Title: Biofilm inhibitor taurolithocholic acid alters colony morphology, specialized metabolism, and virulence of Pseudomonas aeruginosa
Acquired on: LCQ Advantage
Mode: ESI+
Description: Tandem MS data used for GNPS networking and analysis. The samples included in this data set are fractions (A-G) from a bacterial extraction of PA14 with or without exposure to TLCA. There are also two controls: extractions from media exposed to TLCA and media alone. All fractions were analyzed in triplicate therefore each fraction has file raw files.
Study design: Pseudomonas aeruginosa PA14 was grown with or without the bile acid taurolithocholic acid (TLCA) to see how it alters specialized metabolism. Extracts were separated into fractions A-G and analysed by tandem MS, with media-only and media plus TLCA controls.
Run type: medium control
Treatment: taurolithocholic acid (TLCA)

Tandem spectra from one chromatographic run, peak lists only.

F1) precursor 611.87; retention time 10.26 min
mz[238.58]=130,mz[284.06]=61,mz[284.77]=199,mz[285.64]=47,mz[286.76]=74,mz[298.39]=222,mz[299.48]=65,mz[300.56]=100,mz[354.82]=817,mz[355.74]=705,mz[356.71]=1000,mz[370.87]=115,mz[371.88]=157,mz[373.06]=90,mz[373.99]=109,mz[386.49]=172,mz[387.43]=60,mz[388.32]=107,mz[414.82]=69,mz[415.79]=47,mz[423.48]=47,mz[570.90]=41,mz[577.35]=50,mz[578.56]=146,mz[593.66]=159,mz[594.51]=52,mz[609.94]=108,mz[611.75]=119

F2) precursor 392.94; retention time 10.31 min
mz[112.37]=112,mz[148.88]=940,mz[149.87]=437,mz[166.63]=454,mz[167.66]=214,mz[168.66]=82,mz[260.53]=406,mz[261.50]=319,mz[277.86]=42,mz[278.80]=559,mz[279.70]=1000,mz[280.67]=86

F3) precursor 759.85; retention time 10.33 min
mz[297.68]=91,mz[298.56]=1000,mz[299.55]=392,mz[300.49]=147,mz[354.76]=50,mz[358.41]=166,mz[359.30]=85,mz[360.44]=63,mz[415.74]=42,mz[428.75]=267,mz[429.80]=319,mz[430.72]=61,mz[502.77]=352,mz[503.66]=622,mz[504.66]=147,mz[741.60]=122

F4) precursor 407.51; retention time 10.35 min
mz[148.82]=295,mz[164.78]=1000,mz[165.91]=151,mz[166.66]=309,mz[212.71]=237,mz[255.57]=341,mz[260.04]=145,mz[276.49]=785,mz[278.50]=455,mz[292.86]=221,mz[304.30]=150,mz[328.56]=266,mz[330.54]=446,mz[342.59]=152,mz[344.41]=321,mz[345.96]=154,mz[349.51]=132,mz[362.01]=174,mz[364.04]=170,mz[371.83]=257,mz[374.91]=149,mz[378.68]=146,mz[384.23]=480,mz[389.00]=645,mz[389.96]=692,mz[390.82]=227,mz[392.12]=158,mz[398.17]=449

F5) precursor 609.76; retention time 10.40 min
mz[238.57]=91,mz[284.62]=202,mz[298.47]=158,mz[354.77]=1000,mz[370.57]=61,mz[372.32]=99,mz[386.43]=95,mz[609.86]=48

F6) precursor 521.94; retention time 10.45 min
mz[297.39]=49,mz[351.30]=102,mz[365.38]=43,mz[394.80]=98,mz[395.58]=417,mz[409.61]=1000,mz[504.22]=46,mz[521.84]=80

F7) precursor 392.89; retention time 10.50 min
mz[112.62]=58,mz[113.67]=45,mz[148.94]=776,mz[149.91]=442,mz[166.60]=509,mz[167.67]=172,mz[168.58]=66,mz[260.16]=173,mz[260.76]=353,mz[261.56]=316,mz[278.10]=45,mz[278.74]=582,mz[279.69]=1000,mz[280.72]=91

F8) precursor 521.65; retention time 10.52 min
mz[297.61]=44,mz[298.60]=92,mz[300.35]=73,mz[333.50]=51,mz[350.92]=145,mz[351.54]=48,mz[365.47]=72,mz[395.56]=360,mz[408.69]=43,mz[409.61]=1000,mz[504.61]=105

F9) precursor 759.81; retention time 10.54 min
mz[239.32]=40,mz[266.67]=99,mz[280.76]=115,mz[282.58]=115,mz[284.50]=53,mz[297.86]=118,mz[298.55]=1000,mz[299.55]=535,mz[300.52]=214,mz[354.78]=80,mz[355.79]=49,mz[358.34]=183,mz[359.47]=179,mz[360.32]=106,mz[415.27]=55,mz[416.84]=42,mz[428.73]=391,mz[429.70]=369,mz[430.65]=185,mz[502.65]=672,mz[503.75]=739,mz[504.69]=239,mz[519.65]=56,mz[741.59]=87

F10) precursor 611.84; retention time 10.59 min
mz[268.75]=55,mz[284.53]=196,mz[285.66]=58,mz[298.59]=83,mz[354.74]=718,mz[355.74]=1000,mz[356.70]=597,mz[371.76]=161,mz[372.84]=56,mz[386.25]=194,mz[387.90]=117,mz[577.86]=104,mz[593.56]=101,mz[594.83]=49,mz[610.16]=168,mz[611.75]=64

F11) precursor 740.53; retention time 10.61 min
mz[325.77]=598,mz[368.60]=612,mz[414.63]=233,mz[451.73]=480,mz[452.75]=378,mz[512.12]=960,mz[518.84]=398,mz[519.78]=474,mz[528.40]=443,mz[538.52]=621,mz[543.24]=236,mz[559.31]=437,mz[577.54]=413,mz[582.44]=322,mz[607.90]=589,mz[610.89]=885,mz[626.29]=439,mz[633.50]=405,mz[638.69]=443,mz[678.27]=367,mz[718.72]=619,mz[724.72]=1000,mz[725.77]=353,mz[740.80]=709

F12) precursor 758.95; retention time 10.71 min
mz[282.42]=125,mz[284.65]=45,mz[297.91]=285,mz[298.55]=1000,mz[299.54]=310,mz[312.49]=142,mz[354.78]=96,mz[358.40]=245,mz[359.48]=79,mz[414.69]=44,mz[428.78]=451,mz[429.80]=115,mz[502.71]=900,mz[503.77]=318,mz[740.58]=117

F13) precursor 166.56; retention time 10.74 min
mz[78.49]=55,mz[102.91]=46,mz[108.84]=100,mz[119.86]=938,mz[120.86]=201,mz[138.17]=48,mz[138.94]=116,mz[148.08]=65,mz[148.82]=742,mz[164.72]=127,mz[166.79]=1000

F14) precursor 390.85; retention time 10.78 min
mz[148.87]=1000,mz[166.67]=451,mz[260.30]=194,mz[278.63]=708

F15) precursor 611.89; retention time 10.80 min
mz[238.32]=61,mz[239.65]=61,mz[284.58]=131,mz[298.50]=90,mz[299.60]=147,mz[300.74]=86,mz[354.72]=794,mz[355.82]=863,mz[356.75]=1000,mz[370.78]=51,mz[371.69]=119,mz[372.53]=171,mz[373.33]=67,mz[374.32]=81,mz[387.90]=86,mz[388.67]=68,mz[577.45]=69,mz[578.75]=130,mz[593.18]=56,mz[610.16]=95,mz[611.82]=206

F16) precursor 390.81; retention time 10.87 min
mz[148.87]=1000,mz[166.66]=383,mz[260.30]=194,mz[278.67]=590

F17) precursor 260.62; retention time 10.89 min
mz[110.83]=19,mz[122.89]=12,mz[129.78]=15,mz[135.86]=109,mz[140.02]=13,mz[142.81]=18,mz[154.66]=20,mz[160.57]=38,mz[178.70]=14,mz[182.68]=48,mz[195.52]=18,mz[196.77]=82,mz[208.25]=12,mz[213.54]=28,mz[215.77]=25,mz[218.85]=20,mz[224.74]=25,mz[230.68]=17,mz[232.84]=88,mz[233.62]=12,mz[241.84]=78,mz[242.68]=236,mz[245.42]=14,mz[260.92]=1000

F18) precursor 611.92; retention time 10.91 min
mz[237.54]=43,mz[238.29]=56,mz[284.61]=51,mz[285.62]=47,mz[286.69]=80,mz[298.52]=109,mz[299.65]=71,mz[300.49]=62,mz[316.75]=53,mz[354.82]=542,mz[355.83]=559,mz[356.80]=1000,mz[370.74]=64,mz[371.86]=69,mz[372.84]=123,mz[373.58]=57,mz[374.52]=93,mz[387.77]=63,mz[577.50]=75,mz[578.74]=59,mz[593.87]=191,mz[594.61]=95,mz[611.79]=192

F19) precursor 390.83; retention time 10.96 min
mz[112.36]=48,mz[148.88]=1000,mz[166.65]=459,mz[259.79]=46,mz[260.51]=139,mz[278.60]=722

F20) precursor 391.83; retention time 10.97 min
mz[112.45]=76,mz[148.87]=997,mz[166.64]=517,mz[260.29]=504,mz[278.63]=1000

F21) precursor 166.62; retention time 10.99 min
mz[83.88]=37,mz[104.57]=25,mz[112.60]=22,mz[119.96]=157,mz[120.86]=116,mz[122.71]=25,mz[124.76]=43,mz[136.67]=51,mz[138.87]=91,mz[147.55]=62,mz[148.72]=552,mz[149.69]=54,mz[162.69]=30,mz[166.81]=1000

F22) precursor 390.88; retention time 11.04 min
mz[112.32]=46,mz[148.86]=1000,mz[166.66]=494,mz[260.27]=270,mz[278.64]=854

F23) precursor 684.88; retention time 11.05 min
mz[298.62]=55,mz[354.77]=117,mz[355.77]=51,mz[358.47]=210,mz[359.51]=114,mz[428.78]=1000,mz[429.76]=298,mz[666.64]=47

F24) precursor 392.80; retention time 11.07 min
mz[112.68]=59,mz[148.85]=983,mz[149.83]=421,mz[166.70]=429,mz[167.71]=242,mz[258.64]=40,mz[259.45]=59,mz[260.41]=296,mz[261.40]=352,mz[278.05]=45,mz[278.74]=459,mz[279.68]=1000,mz[280.70]=50

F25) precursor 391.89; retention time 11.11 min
mz[112.58]=45,mz[148.86]=803,mz[166.64]=341,mz[259.66]=121,mz[260.43]=449,mz[278.62]=1000

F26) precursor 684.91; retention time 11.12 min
mz[354.78]=170,mz[358.41]=236,mz[359.54]=99,mz[428.16]=70,mz[428.78]=1000,mz[429.79]=272

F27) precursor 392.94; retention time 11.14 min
mz[112.34]=68,mz[113.49]=51,mz[148.86]=724,mz[149.91]=471,mz[150.89]=129,mz[166.57]=363,mz[167.71]=217,mz[168.58]=41,mz[259.34]=48,mz[260.35]=229,mz[261.40]=520,mz[278.28]=62,mz[278.91]=337,mz[279.69]=1000,mz[280.61]=90,mz[392.96]=44

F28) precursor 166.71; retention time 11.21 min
mz[83.84]=46,mz[88.97]=23,mz[92.72]=23,mz[104.90]=26,mz[106.68]=22,mz[110.69]=54,mz[119.75]=64,mz[120.78]=91,mz[124.91]=34,mz[138.81]=118,mz[147.63]=37,mz[148.71]=459,mz[149.61]=62,mz[166.83]=1000

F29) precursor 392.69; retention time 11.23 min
mz[112.63]=52,mz[113.60]=42,mz[148.86]=1000,mz[149.91]=601,mz[166.70]=505,mz[167.71]=181,mz[260.31]=309,mz[261.33]=447,mz[278.72]=594,mz[279.64]=942

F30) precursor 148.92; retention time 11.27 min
mz[56.30]=24,mz[86.73]=22,mz[102.68]=29,mz[103.94]=7,mz[104.96]=18,mz[105.87]=40,mz[106.72]=10,mz[116.53]=69,mz[120.66]=11,mz[122.89]=12,mz[129.57]=31,mz[130.56]=53,mz[131.73]=52,mz[132.72]=17,mz[134.83]=32,mz[146.98]=9,mz[148.84]=1000

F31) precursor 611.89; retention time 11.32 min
mz[238.24]=57,mz[286.56]=90,mz[299.50]=112,mz[354.88]=1000,mz[355.83]=781,mz[356.73]=719,mz[370.78]=159,mz[371.89]=57,mz[373.76]=69,mz[386.55]=109,mz[387.49]=84,mz[415.81]=50,mz[578.59]=116,mz[593.92]=121,mz[610.22]=370,mz[612.11]=64

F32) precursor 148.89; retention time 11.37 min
mz[85.91]=22,mz[92.94]=13,mz[102.06]=15,mz[106.76]=21,mz[116.64]=27,mz[117.84]=5,mz[120.77]=48,mz[121.79]=10,mz[130.50]=65,mz[131.58]=40,mz[132.73]=14,mz[134.62]=29,mz[135.28]=13,mz[148.81]=1000

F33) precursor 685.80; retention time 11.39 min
mz[284.87]=40,mz[354.69]=80,mz[355.87]=106,mz[358.62]=183,mz[359.57]=110,mz[360.54]=49,mz[428.77]=541,mz[429.80]=1000,mz[430.78]=96,mz[667.53]=68

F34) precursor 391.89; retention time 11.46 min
mz[112.49]=52,mz[148.89]=733,mz[166.65]=292,mz[259.55]=96,mz[260.42]=408,mz[278.63]=1000

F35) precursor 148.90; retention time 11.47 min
mz[75.06]=10,mz[84.74]=20,mz[85.99]=11,mz[86.88]=17,mz[100.71]=11,mz[103.42]=16,mz[104.95]=27,mz[106.49]=16,mz[116.16]=30,mz[116.90]=22,mz[120.69]=33,mz[130.15]=29,mz[130.80]=28,mz[131.65]=26,mz[132.48]=25,mz[147.32]=21,mz[148.90]=1000

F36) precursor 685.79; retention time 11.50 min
mz[284.60]=49,mz[354.73]=94,mz[355.81]=126,mz[358.50]=233,mz[359.55]=256,mz[360.46]=69,mz[373.58]=41,mz[428.77]=761,mz[429.84]=1000,mz[430.79]=265,mz[667.37]=41

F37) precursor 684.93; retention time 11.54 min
mz[354.80]=135,mz[358.46]=249,mz[359.44]=99,mz[428.79]=1000,mz[429.74]=309,mz[444.70]=41,mz[666.53]=52

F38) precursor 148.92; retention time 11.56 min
mz[79.92]=13,mz[104.92]=36,mz[116.60]=22,mz[119.58]=13,mz[120.91]=38,mz[130.89]=20,mz[131.71]=12,mz[148.85]=1000

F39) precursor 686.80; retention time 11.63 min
mz[354.81]=58,mz[355.69]=60,mz[356.79]=99,mz[358.62]=111,mz[359.67]=155,mz[360.55]=114,mz[372.38]=50,mz[428.86]=467,mz[429.82]=348,mz[430.78]=1000,mz[431.78]=70,mz[446.81]=43,mz[668.68]=60,mz[684.86]=51

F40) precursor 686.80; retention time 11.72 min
mz[354.77]=80,mz[356.79]=83,mz[358.01]=70,mz[358.82]=82,mz[359.58]=73,mz[360.46]=175,mz[428.77]=506,mz[429.82]=399,mz[430.77]=1000,mz[431.78]=115,mz[445.99]=42,mz[462.30]=48,mz[668.36]=51

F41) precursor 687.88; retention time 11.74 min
mz[286.91]=80,mz[299.56]=71,mz[354.61]=77,mz[355.79]=141,mz[356.80]=100,mz[357.87]=138,mz[358.62]=134,mz[359.60]=92,mz[360.48]=153,mz[361.70]=73,mz[428.88]=222,mz[429.73]=620,mz[430.73]=878,mz[431.77]=1000,mz[432.70]=165,mz[446.84]=88,mz[447.75]=81,mz[462.16]=82,mz[669.63]=89,mz[685.98]=62

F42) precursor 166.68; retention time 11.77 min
mz[83.68]=65,mz[96.65]=30,mz[105.09]=34,mz[106.87]=45,mz[108.84]=26,mz[119.87]=39,mz[120.86]=153,mz[124.81]=29,mz[137.60]=37,mz[138.85]=97,mz[147.87]=15,mz[148.67]=372,mz[149.86]=84,mz[152.40]=19,mz[166.84]=1000

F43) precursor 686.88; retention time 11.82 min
mz[356.79]=78,mz[358.41]=139,mz[359.53]=115,mz[360.51]=181,mz[428.72]=512,mz[429.84]=468,mz[430.76]=1000,mz[431.82]=171,mz[446.76]=88,mz[668.46]=43

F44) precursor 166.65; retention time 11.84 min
mz[83.71]=48,mz[104.95]=58,mz[106.73]=50,mz[119.79]=173,mz[120.77]=45,mz[122.76]=22,mz[134.51]=65,mz[136.62]=37,mz[137.75]=69,mz[138.84]=107,mz[148.70]=468,mz[149.55]=37,mz[166.79]=1000

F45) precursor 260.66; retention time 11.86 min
mz[135.81]=51,mz[146.72]=13,mz[182.17]=32,mz[183.11]=14,mz[196.58]=73,mz[224.63]=77,mz[232.73]=45,mz[237.52]=20,mz[241.69]=20,mz[242.67]=329,mz[245.36]=29,mz[260.86]=1000

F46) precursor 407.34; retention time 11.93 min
mz[125.74]=94,mz[148.79]=338,mz[164.81]=453,mz[166.63]=123,mz[176.49]=76,mz[182.71]=100,mz[196.63]=106,mz[210.84]=120,mz[250.89]=143,mz[275.20]=155,mz[276.56]=152,mz[278.46]=87,mz[282.14]=97,mz[290.34]=209,mz[294.78]=214,mz[319.63]=63,mz[329.80]=111,mz[340.44]=87,mz[349.48]=93,mz[360.86]=50,mz[361.97]=78,mz[368.52]=67,mz[371.26]=226,mz[375.19]=165,mz[389.02]=587,mz[390.61]=68,mz[391.96]=54,mz[406.97]=1000

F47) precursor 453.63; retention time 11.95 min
mz[138.76]=72,mz[179.73]=73,mz[219.30]=367,mz[236.65]=52,mz[243.81]=265,mz[264.70]=91,mz[278.63]=78,mz[293.54]=95,mz[304.87]=191,mz[314.12]=31,mz[337.97]=135,mz[339.18]=436,mz[341.30]=81,mz[352.88]=163,mz[354.07]=142,mz[363.59]=363,mz[367.95]=206,mz[368.99]=239,mz[392.74]=173,mz[397.38]=41,mz[407.79]=116,mz[425.34]=267,mz[428.38]=56,mz[435.88]=465,mz[439.23]=630,mz[453.30]=698,mz[453.98]=1000

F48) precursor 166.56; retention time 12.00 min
mz[59.80]=20,mz[83.67]=27,mz[85.66]=25,mz[96.98]=15,mz[104.63]=46,mz[106.64]=57,mz[110.89]=49,mz[119.86]=33,mz[120.78]=60,mz[121.71]=18,mz[122.76]=13,mz[124.77]=30,mz[137.61]=34,mz[138.88]=158,mz[148.64]=304,mz[149.66]=54,mz[162.91]=19,mz[164.58]=18,mz[166.81]=1000

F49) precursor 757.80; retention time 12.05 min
mz[266.69]=110,mz[282.55]=43,mz[297.58]=46,mz[298.47]=1000,mz[312.45]=42,mz[354.74]=77,mz[358.37]=184,mz[414.76]=96,mz[428.78]=220,mz[502.71]=514

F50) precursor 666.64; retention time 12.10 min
mz[437.80]=196,mz[445.71]=106,mz[476.53]=81,mz[517.55]=299,mz[526.24]=218,mz[608.98]=62,mz[610.25]=366,mz[620.67]=232,mz[623.62]=610,mz[647.70]=383,mz[649.13]=1000

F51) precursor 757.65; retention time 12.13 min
mz[266.69]=96,mz[280.86]=76,mz[282.50]=162,mz[296.64]=54,mz[297.46]=53,mz[298.40]=1000,mz[325.20]=55,mz[342.22]=48,mz[344.50]=42,mz[354.82]=45,mz[358.33]=270,mz[372.35]=55,mz[414.72]=87,mz[428.73]=459,mz[502.69]=540,mz[757.96]=49
